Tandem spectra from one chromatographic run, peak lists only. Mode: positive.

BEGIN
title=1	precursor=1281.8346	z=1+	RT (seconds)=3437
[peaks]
295.124;358, 440.654;372, 591.953;353, 647.165;282
652.481;276, 666.852;303, 697.883;291, 714.936;410
773.235;284, 842.857;389, 954.096;323, 991.114;999
996.552;515, 1078.116;471, 1103.040;299, 1129.225;441
1207.369;332, 1264.152;855
END

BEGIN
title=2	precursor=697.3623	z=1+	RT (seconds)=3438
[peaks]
564.778;75, 566.120;85, 566.865;167, 580.764;159
597.679;107, 598.750;76, 599.819;158, 621.612;103
622.780;88, 623.729;79, 636.833;89, 639.899;139
640.759;191, 641.701;393, 662.016;93, 678.818;634
679.760;999, 680.684;220
END

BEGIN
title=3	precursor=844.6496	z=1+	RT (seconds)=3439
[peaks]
104.107;270, 106.918;47, 184.073;999, 281.247;94
307.259;48, 309.280;56, 436.334;44, 517.186;40
603.521;56, 604.513;51, 659.595;52, 717.515;47
786.580;57, 844.640;116
END

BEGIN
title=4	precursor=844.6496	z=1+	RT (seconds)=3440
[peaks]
184.171;45, 589.837;80, 657.958;80, 658.851;111
659.820;999, 786.851;574, 826.999;118
END

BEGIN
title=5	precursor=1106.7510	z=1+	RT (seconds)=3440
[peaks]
246.116;264, 309.377;673, 546.402;269, 552.438;273
573.547;293, 601.808;305, 602.935;500, 686.944;463
836.052;318, 890.065;360, 933.712;442, 935.147;319
963.309;395, 969.065;412, 995.156;282, 1047.358;427
1074.253;298, 1089.513;999
END

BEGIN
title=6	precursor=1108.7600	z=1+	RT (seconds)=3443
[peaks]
295.364;165, 522.457;136, 524.752;207, 548.461;368
739.060;183, 767.906;288, 885.093;208, 923.041;184
968.513;436, 997.135;292, 1052.922;164, 1061.331;190
1063.051;136, 1074.381;154, 1077.025;334, 1079.453;392
1091.108;999, 1092.076;143
END

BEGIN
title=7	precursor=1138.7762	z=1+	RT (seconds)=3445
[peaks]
532.493;293, 536.609;358, 559.446;266, 568.962;386
576.644;502, 605.773;261, 606.865;873, 607.688;999
627.969;295, 652.850;787, 684.936;254, 790.735;253
948.908;306, 955.972;258, 1020.077;288, 1021.469;342
1027.309;523, 1121.082;429
END

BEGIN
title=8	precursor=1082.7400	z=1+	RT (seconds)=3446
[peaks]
480.564;62, 496.545;59, 522.603;42, 576.862;102
577.886;104, 578.857;158, 595.814;46, 641.075;47
740.938;42, 902.746;178, 921.113;60, 951.792;51
971.277;54, 991.367;50, 1023.094;46, 1065.130;999
1065.935;81
END

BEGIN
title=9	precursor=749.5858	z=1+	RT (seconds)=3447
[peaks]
184.073;999, 185.076;227, 186.077;87, 359.257;64
361.273;286, 387.288;58, 390.274;54
END

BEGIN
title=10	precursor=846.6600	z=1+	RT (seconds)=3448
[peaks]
184.178;999, 659.892;48, 661.828;256, 828.914;145
END

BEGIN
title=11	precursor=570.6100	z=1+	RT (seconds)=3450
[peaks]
533.833;78, 551.867;999, 552.872;178
END

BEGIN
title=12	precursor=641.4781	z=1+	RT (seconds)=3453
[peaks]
339.807;40, 356.655;42, 529.593;71, 567.624;161
581.814;57, 583.778;54, 584.796;64, 585.621;963
604.964;51, 605.845;55, 622.856;728, 623.795;999
624.579;134
END

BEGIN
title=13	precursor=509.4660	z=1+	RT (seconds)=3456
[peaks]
109.088;137, 123.135;309, 137.135;664, 138.096;161
155.113;229, 187.208;150, 211.103;113, 397.445;115
435.706;149, 439.402;295, 449.744;111, 451.746;150
453.449;537, 454.091;110, 477.742;190, 480.691;702
481.684;398, 490.691;999
END

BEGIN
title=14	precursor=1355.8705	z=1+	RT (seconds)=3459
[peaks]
568.853;60, 570.084;56, 666.882;49, 770.876;88
771.942;157, 773.025;61, 786.163;40, 786.886;917
787.841;999, 788.928;151, 789.754;42, 1065.308;53
1153.285;82, 1337.330;43
END

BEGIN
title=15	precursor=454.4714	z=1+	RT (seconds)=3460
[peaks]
356.674;317, 398.655;60, 399.438;46, 420.690;48
424.656;999, 435.800;116
END

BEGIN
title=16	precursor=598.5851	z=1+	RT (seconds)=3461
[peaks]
248.290;90, 386.658;81, 467.736;62, 482.753;77
500.671;41, 538.727;44, 540.769;158, 541.614;61
542.636;580, 553.817;66, 563.812;57, 579.843;129
580.804;999, 581.796;121
END

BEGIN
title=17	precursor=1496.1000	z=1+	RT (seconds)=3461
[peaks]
363.411;103, 364.306;65, 390.441;163, 603.698;642
628.857;43, 629.734;999, 720.922;69, 721.849;76
726.667;379, 734.733;52, 735.719;47, 744.699;500
752.784;523, 761.996;53, 768.800;42, 770.781;684
774.912;49, 993.156;171
END

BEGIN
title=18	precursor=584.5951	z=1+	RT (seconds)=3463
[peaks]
422.743;60, 464.655;62, 468.666;124, 478.723;49
496.670;115, 508.708;42, 510.685;101, 522.721;41
524.729;137, 528.598;77, 538.737;159, 548.848;41
566.770;999, 567.880;42
END

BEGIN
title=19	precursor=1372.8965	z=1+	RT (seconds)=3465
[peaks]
557.839;74, 567.887;75, 585.987;43, 603.820;44
613.716;55, 718.734;48, 728.099;43, 745.120;68
785.257;72, 786.929;376, 787.883;999, 788.995;772
790.012;195, 806.389;94, 807.293;120, 807.955;72
814.916;73, 1355.723;43
END

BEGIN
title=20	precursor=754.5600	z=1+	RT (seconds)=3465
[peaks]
363.445;161, 364.410;296, 390.437;657, 391.410;999
392.419;636, 735.898;67, 736.806;421
END

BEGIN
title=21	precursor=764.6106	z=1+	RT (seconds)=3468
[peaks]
184.108;999, 184.991;76, 375.403;194, 390.394;699
746.704;181
END

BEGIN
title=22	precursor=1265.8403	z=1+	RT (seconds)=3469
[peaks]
557.304;143, 572.456;126, 675.508;130, 705.977;153
750.654;185, 757.649;171, 767.977;202, 849.853;131
898.024;195, 940.191;177, 1042.970;171, 1110.430;179
1124.512;141, 1154.288;999, 1206.831;174, 1232.008;396
1248.143;733, 1249.613;271
END

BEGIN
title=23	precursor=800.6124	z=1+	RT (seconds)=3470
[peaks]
184.104;999, 281.349;99, 309.387;117, 782.932;52
END

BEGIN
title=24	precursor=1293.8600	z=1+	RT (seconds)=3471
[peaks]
577.763;445, 585.740;925, 653.182;472, 667.908;501
673.704;481, 692.870;637, 709.953;820, 728.096;569
880.123;438, 938.234;801, 941.140;738, 971.165;810
995.331;730, 1068.207;616, 1091.063;744, 1101.085;474
1244.256;999, 1276.356;975
END

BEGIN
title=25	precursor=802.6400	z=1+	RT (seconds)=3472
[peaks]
184.158;885, 185.125;303, 186.095;74, 439.666;67
453.485;144, 464.546;54, 499.484;268, 603.853;114
605.909;85, 617.849;195, 661.847;283, 690.970;73
741.750;104, 744.691;999, 745.675;51, 759.560;46
784.011;43, 784.877;424
END

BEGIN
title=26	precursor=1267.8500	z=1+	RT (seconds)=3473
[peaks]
249.005;401, 627.464;285, 656.599;504, 691.907;604
693.459;280, 696.955;324, 801.006;457, 881.220;313
979.072;656, 983.235;325, 1036.475;298, 1106.118;528
1129.630;585, 1156.377;399, 1233.811;303, 1235.133;307
1239.395;561, 1250.408;999
END

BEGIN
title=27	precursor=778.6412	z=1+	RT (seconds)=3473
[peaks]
184.073;999, 185.076;269, 186.077;267, 187.081;49
218.057;64, 246.088;41, 265.253;42
END

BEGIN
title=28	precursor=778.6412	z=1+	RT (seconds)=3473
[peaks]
184.158;201, 185.173;42, 388.411;64, 593.835;84
623.650;96, 637.773;999, 638.496;44, 691.714;64
720.748;115, 735.754;74, 743.854;43, 760.099;57
760.857;206, 761.933;45
END

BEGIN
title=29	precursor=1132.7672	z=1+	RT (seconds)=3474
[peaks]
309.368;268, 546.457;342, 571.614;248, 572.759;257
600.652;251, 627.911;361, 628.932;999, 631.028;520
646.895;424, 891.064;290, 971.053;462, 979.620;470
993.172;246, 994.188;351, 1020.343;541, 1021.260;996
1086.263;269, 1115.485;750
END

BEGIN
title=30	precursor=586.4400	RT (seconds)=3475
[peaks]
296.330;265, 297.333;380, 299.316;147, 300.321;166
395.442;144, 427.432;309, 440.444;121, 441.448;425
442.450;176, 455.464;215, 473.316;261, 474.319;999
525.541;139, 529.377;130, 530.382;951, 539.557;222
567.589;476, 586.443;250
END

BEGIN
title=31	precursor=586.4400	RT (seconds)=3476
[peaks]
395.712;40, 427.671;63, 441.654;91, 455.734;44
474.543;84, 525.791;51, 529.640;207, 530.590;999
531.228;83, 539.795;46, 567.830;375, 568.805;132
END

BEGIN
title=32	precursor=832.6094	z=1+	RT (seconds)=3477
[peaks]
246.161;999, 494.473;567, 814.894;184
END

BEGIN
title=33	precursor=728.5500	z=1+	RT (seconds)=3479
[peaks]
364.416;999, 365.398;788, 366.388;177, 389.458;44
390.441;74, 391.452;49, 587.751;211, 709.759;351
710.783;157
END

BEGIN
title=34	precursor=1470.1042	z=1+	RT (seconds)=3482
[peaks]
364.407;129, 603.747;999, 720.972;42, 721.940;105
722.871;72, 726.726;475, 744.722;689, 745.430;51
746.815;58, 747.838;91, 748.827;116, 967.073;158
END

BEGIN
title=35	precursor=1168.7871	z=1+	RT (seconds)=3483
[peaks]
394.691;66, 426.697;91, 542.546;68, 564.481;76
566.668;143, 584.847;999, 586.110;135, 664.839;130
682.893;355, 702.751;89, 844.968;334, 1007.271;94
1033.319;79, 1110.461;124, 1111.394;72, 1122.196;76
1151.184;742, 1152.197;176
END

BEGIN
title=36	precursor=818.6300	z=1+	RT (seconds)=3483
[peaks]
104.107;56, 146.982;78, 184.073;999, 185.075;42
232.073;108, 246.087;42, 258.088;231, 480.324;44
613.552;49, 633.573;162, 635.533;90, 759.529;141
END

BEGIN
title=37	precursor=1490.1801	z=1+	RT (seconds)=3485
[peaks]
720.795;160, 744.819;999, 745.822;698, 746.822;873
758.848;158, 759.831;88, 760.859;105, 770.848;108
927.963;96, 929.930;41, 1431.494;56
END

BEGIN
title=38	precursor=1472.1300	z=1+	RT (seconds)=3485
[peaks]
363.446;70, 365.366;81, 587.742;44, 603.716;629
604.726;999, 605.669;420, 629.715;65, 720.940;46
726.740;239, 727.851;343, 728.828;204, 744.792;395
745.787;944, 746.850;707, 770.878;77, 968.050;111
969.138;158, 1453.573;67
END

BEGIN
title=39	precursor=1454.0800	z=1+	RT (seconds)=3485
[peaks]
363.386;125, 364.384;475, 365.447;251, 366.424;78
586.033;117, 586.873;125, 587.826;71, 720.802;185
721.805;102, 726.774;546, 727.777;999, 728.788;659
734.973;107, 949.156;82, 950.176;154, 951.067;226
1394.547;70, 1409.347;79
END

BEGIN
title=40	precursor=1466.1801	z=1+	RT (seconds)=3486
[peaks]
719.941;50, 720.861;999, 721.827;506, 722.841;122
734.868;119, 735.865;50, 744.851;328, 745.862;330
746.876;704, 747.912;64, 758.806;54, 759.896;67
760.881;109, 904.040;57, 930.014;47, 1406.696;40
1407.600;47
END

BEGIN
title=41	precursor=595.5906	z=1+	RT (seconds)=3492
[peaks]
301.371;60, 536.837;42, 537.759;452, 538.667;104
539.609;355, 559.822;86, 576.846;810, 577.799;999
578.697;152
END

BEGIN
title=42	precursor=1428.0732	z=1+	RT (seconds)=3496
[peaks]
363.668;146, 390.465;83, 561.778;109, 585.795;93
684.806;67, 702.826;617, 708.947;50, 726.760;999
752.829;77, 925.090;229, 949.096;114, 975.167;89
1418.333;49
END

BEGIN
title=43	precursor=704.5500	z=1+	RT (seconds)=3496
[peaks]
95.085;41, 184.073;134, 267.287;75, 313.272;146
314.276;237, 315.279;127, 339.288;639, 340.292;999
341.295;692, 364.260;84, 365.263;144, 366.266;75
END

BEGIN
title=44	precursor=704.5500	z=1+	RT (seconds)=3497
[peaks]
339.398;154, 340.403;262, 341.413;140, 364.384;759
365.399;999, 366.393;461, 390.414;152, 391.379;250
392.395;132, 685.749;177, 686.746;332
END

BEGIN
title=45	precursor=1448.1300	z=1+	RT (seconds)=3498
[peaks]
339.403;58, 364.659;195, 390.778;64, 504.580;149
561.915;70, 603.753;233, 604.770;999, 605.769;593
629.780;64, 702.613;260, 703.866;214, 704.753;124
744.962;469, 745.872;841, 746.842;800, 968.283;247
969.178;121, 1346.877;83
END

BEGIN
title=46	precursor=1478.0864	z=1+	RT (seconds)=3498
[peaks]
390.384;369, 392.462;46, 486.695;104, 585.757;117
611.857;218, 708.849;40, 726.657;999, 732.771;105
733.825;62, 734.817;143, 746.790;348, 752.732;997
775.796;63, 975.088;513, 1419.420;86, 1466.636;93
END

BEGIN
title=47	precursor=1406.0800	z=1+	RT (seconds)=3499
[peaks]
364.399;466, 365.413;183, 366.400;81, 390.424;96
462.504;50, 561.678;92, 562.781;215, 563.798;145
702.688;622, 703.784;999, 704.752;671, 838.932;86
839.997;54, 925.321;77, 926.210;273, 927.094;309
END

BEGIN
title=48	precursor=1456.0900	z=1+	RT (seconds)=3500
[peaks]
366.441;52, 389.769;66, 390.416;308, 391.448;195
611.888;79, 612.796;112, 702.801;300, 703.795;400
704.757;129, 752.840;567, 753.830;999, 754.934;666
951.504;49, 952.250;147, 953.073;148, 975.255;50
976.110;116, 977.199;180
END

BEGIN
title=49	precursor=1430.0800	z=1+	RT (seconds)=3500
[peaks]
363.428;117, 365.362;275, 561.848;135, 562.818;119
585.693;84, 587.814;82, 702.742;411, 703.768;361
704.795;311, 725.867;95, 726.778;310, 727.795;999
728.860;888, 747.053;78, 927.189;146, 949.044;85
950.211;130, 951.064;276
END

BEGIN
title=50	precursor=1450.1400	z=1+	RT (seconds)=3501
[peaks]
364.421;162, 604.899;428, 605.768;322, 606.815;566
704.744;317, 706.188;331, 724.816;720, 744.917;383
745.867;235, 746.866;999, 747.816;774, 748.942;867
878.390;261, 1078.510;277, 1081.013;213, 1110.226;215
1309.511;245, 1413.260;839
END

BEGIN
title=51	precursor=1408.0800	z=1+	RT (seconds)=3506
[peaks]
339.318;123, 340.394;126, 364.358;410, 365.369;251
366.395;250, 367.402;116, 563.793;202, 702.900;350
703.824;710, 704.780;999, 705.778;795, 706.780;218
839.145;98, 839.995;109, 926.166;143, 927.036;263
928.142;285, 929.257;104
END

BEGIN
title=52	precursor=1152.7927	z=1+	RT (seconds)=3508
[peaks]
297.125;159, 306.257;116, 511.523;155, 529.672;147
568.946;467, 592.507;230, 666.892;999, 804.651;193
814.846;205, 829.118;374, 991.015;469, 1011.438;277
1041.181;642, 1060.154;120, 1068.170;323, 1071.437;173
1125.316;237, 1135.242;905
END

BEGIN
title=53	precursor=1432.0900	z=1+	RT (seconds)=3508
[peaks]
392.684;78, 561.812;44, 562.878;150, 587.835;215
588.879;280, 589.836;97, 684.768;54, 686.999;66
702.814;380, 703.826;381, 704.890;296, 711.942;55
728.844;603, 729.824;999, 730.921;422, 951.103;184
952.124;361, 953.133;263
END

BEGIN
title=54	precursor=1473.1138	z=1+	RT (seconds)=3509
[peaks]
364.362;73, 629.764;513, 630.750;999, 631.807;404
702.664;151, 703.785;209, 704.798;59, 770.828;376
771.817;599, 772.895;360, 994.094;112, 995.141;63
END

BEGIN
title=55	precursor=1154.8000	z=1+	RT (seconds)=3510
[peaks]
354.651;301, 524.639;460, 525.541;239, 536.735;270
541.580;208, 568.631;209, 596.731;339, 668.030;480
668.943;478, 670.195;311, 734.801;465, 771.701;323
813.917;267, 830.086;599, 992.432;204, 993.106;597
1023.273;999, 1043.479;386
END

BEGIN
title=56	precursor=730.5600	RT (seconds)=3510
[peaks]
184.073;190, 339.289;608, 340.292;999, 341.295;558
390.275;99, 391.279;169, 392.282;103
END

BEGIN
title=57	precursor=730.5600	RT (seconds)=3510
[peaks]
339.410;169, 340.418;225, 341.377;68, 390.414;814
391.420;999, 392.399;334, 711.763;252, 712.757;203
END

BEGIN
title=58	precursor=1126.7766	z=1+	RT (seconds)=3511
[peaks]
421.478;473, 484.249;181, 498.743;361, 499.680;244
524.491;274, 525.383;221, 539.766;180, 540.503;199
622.992;256, 640.984;999, 717.360;162, 771.787;179
803.106;234, 871.088;249, 965.173;233, 1068.124;197
1081.766;452, 1109.077;630
END

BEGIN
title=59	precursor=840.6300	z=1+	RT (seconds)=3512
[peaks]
184.153;999, 185.173;270, 186.205;70, 629.888;88
655.822;103, 781.885;48, 823.096;57
END

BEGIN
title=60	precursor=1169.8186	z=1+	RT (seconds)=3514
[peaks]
514.520;271, 527.401;360, 559.615;232, 565.741;217
592.361;338, 602.461;411, 790.709;304, 800.806;431
853.723;352, 926.188;268, 951.429;326, 974.820;270
985.223;200, 1032.255;332, 1097.135;369, 1113.465;323
1135.324;296, 1153.153;999
END

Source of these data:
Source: Homo sapiens
MS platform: LTQ Orbitrap Velos
Preparation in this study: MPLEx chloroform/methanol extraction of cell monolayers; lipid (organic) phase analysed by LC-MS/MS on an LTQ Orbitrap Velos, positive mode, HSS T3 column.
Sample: treatment: icMERS-CoV infection; material: primary human airway epithelial cells; time: 24 h; method: lipidomics LC-MS/MS positive mode, HSS T3 column, LTQ Orbitrap Velos
Project: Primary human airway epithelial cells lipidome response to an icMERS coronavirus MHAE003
